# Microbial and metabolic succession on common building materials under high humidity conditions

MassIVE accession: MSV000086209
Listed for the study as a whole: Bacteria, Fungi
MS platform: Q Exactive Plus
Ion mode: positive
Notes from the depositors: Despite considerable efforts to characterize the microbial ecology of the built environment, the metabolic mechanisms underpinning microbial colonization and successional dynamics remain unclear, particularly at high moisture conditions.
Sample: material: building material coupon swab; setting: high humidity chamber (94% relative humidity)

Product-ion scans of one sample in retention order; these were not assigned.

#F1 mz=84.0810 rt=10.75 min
55.9919 6
56.0501 13
56.0527 5
84.0811 100

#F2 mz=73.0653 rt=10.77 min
55.0548 20
69.5992 16
73.0652 100

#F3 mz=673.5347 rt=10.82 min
75.0266 100
89.0600 8
93.0369 25
117.0730 34
286.2189 13
291.6828 2
304.2280 26
328.2666 7
455.7528 2

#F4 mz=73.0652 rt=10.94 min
51.3861 16
60.2656 21
66.8652 19
68.0069 21
70.4371 19
73.0652 100

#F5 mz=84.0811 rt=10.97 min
56.0500 13
66.0737 4
84.0812 100

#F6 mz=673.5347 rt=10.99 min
75.0265 100
93.0369 29
117.0729 41
267.1218 29
286.2184 17
304.2293 23
323.1830 18
328.2651 12
415.1742 7
471.2357 2

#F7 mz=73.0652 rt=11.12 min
50.6392 19
50.8189 21
56.0503 31
57.2183 21
60.2649 26
64.5982 22
73.0652 100

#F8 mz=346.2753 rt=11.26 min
75.0266 100
76.0261 3
93.0369 33
117.0730 22
230.2111 5
242.2294 5
286.2188 40
287.2212 6
304.2293 65
305.2313 10

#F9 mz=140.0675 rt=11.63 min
74.0969 49
98.9843 26
140.0679 100

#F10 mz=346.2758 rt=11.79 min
75.0265 100
93.0369 45
117.0730 26
230.2110 6
242.2292 6
247.2419 4
286.2186 37
287.2218 5
304.2289 79
305.2319 12

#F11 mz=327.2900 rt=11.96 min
72.9201 4
75.0265 100
81.0705 7
82.9715 4
93.0369 22
98.9843 8
117.0732 35
128.8491 4
286.2201 18
304.2297 28

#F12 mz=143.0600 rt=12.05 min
69.0453 35
75.0266 15
75.0781 3
83.8751 4
131.0517 3
143.0631 100

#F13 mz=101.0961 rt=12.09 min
58.0656 72
59.0610 100
59.0733 15
74.0970 16

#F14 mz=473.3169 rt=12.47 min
165.9226 4
209.8135 4
256.1111 4
305.1300 38
306.1337 4
361.1905 100
362.1963 16
411.3616 3
433.3061 19

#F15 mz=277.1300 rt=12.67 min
105.0183 5
115.0388 19
129.0178 18
133.0493 10
139.0024 4
148.8182 3
157.0138 2
157.0491 100
158.0530 3
258.0049 2

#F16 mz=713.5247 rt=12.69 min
90.0244 7
134.1083 8
235.9912 8
246.8821 7
368.2588 100
369.2589 10
406.9057 9
455.7477 10
456.9991 8
600.5016 9

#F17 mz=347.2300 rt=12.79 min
75.0265 100
76.0260 5
93.0369 34
117.0729 30
230.2107 9
286.2187 44
287.2214 16
304.2292 78
305.2321 26
306.2271 4

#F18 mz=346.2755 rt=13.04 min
75.0265 100
76.0260 3
93.0368 31
117.0729 25
230.2104 5
242.2282 4
286.2184 40
287.2206 6
304.2290 67
305.2320 12

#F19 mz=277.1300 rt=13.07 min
52.9048 5
66.0735 6
115.0389 16
122.0277 7
127.0057 8
129.0179 12
157.0493 100
238.2216 7

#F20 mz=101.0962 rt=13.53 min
53.4720 8
58.0657 19
59.0609 100
74.0968 13

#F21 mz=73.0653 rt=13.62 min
56.0671 52
65.6315 57
66.5110 50
73.0653 100

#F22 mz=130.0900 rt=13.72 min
74.0968 3
84.0447 3
84.0811 100
85.0845 4
88.1124 3

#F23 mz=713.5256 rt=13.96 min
100.8615 2
113.9366 2
262.2514 20
368.2571 100
369.2607 11
474.1068 2
555.1431 3
684.3251 3

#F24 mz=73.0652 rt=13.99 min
50.6373 20
56.0501 23
73.0651 100

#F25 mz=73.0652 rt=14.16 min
56.0502 19
60.2638 16
73.0652 100

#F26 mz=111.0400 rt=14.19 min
56.9655 92
61.0079 4
70.0131 38
79.0183 100
88.0045 85
88.0233 57
89.0023 20
97.0097 62
98.0073 19
98.9617 4

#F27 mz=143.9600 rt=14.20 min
56.9655 14
61.0079 7
70.0131 43
79.0183 100
84.9601 51
88.0235 37
97.0286 3
102.9704 3
103.9558 5
121.9662 3

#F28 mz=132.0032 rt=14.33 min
72.9376 77
73.0653 7
88.0045 100
89.0022 39
90.9480 19
97.0097 55
98.0074 20
113.9637 60
115.9640 94
117.9595 35

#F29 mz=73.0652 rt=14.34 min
55.0549 12
56.0500 34
57.2802 6
61.5315 7
67.6199 7
73.0653 100

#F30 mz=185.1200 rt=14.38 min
84.9600 100
99.9692 37
114.9561 15
115.9638 16
116.9719 12
117.9795 58
125.9859 30
143.0630 15
143.9584 17
161.9692 11

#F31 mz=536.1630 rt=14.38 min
73.0472 24
97.0272 6
149.0444 50
167.0551 28
281.0500 50
282.0526 7
299.0605 100
300.0623 12
344.9744 23
359.0279 7

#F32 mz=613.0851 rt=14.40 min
239.9702 14
264.9663 52
289.9518 34
302.0470 30
346.0382 25
382.0139 38
400.0265 13
406.9991 13
407.9920 100
424.9978 13

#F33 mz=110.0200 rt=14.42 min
56.9654 6
72.9376 20
77.9991 11
79.0182 11
87.0043 100
88.0044 11
88.0233 4
90.9479 7
96.0095 12
97.0096 6

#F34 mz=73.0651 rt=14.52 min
53.4197 10
56.0500 22
73.0654 100

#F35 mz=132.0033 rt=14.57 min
72.9376 100
73.0652 6
88.0045 50
89.0022 18
90.9480 24
97.0097 26
98.0074 10
113.9636 83
115.9640 47
117.9595 18

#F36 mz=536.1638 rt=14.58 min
73.0473 15
149.0449 33
167.0549 16
223.0645 4
281.0503 34
299.0605 100
300.0614 8
344.9757 23
359.0275 7
470.8669 5

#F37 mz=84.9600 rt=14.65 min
56.9654 85
57.0342 74
59.0385 48
67.0173 100
67.0546 85
69.8960 47

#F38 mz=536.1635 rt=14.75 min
73.0472 27
149.0446 56
167.0549 17
223.0635 7
281.0502 54
299.0602 100
300.0628 10
326.9654 5
344.9758 26
470.9055 5

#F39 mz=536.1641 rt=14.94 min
73.0473 11
113.9401 6
149.0441 33
167.0556 21
223.0612 6
239.0940 6
281.0503 46
282.0519 7
299.0600 100
344.9754 21

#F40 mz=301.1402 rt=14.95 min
208.8827 10
218.8677 9
219.8973 30
224.8972 8
229.7472 8
236.8773 35
236.9488 8
237.9079 57
254.8880 10
301.1396 100
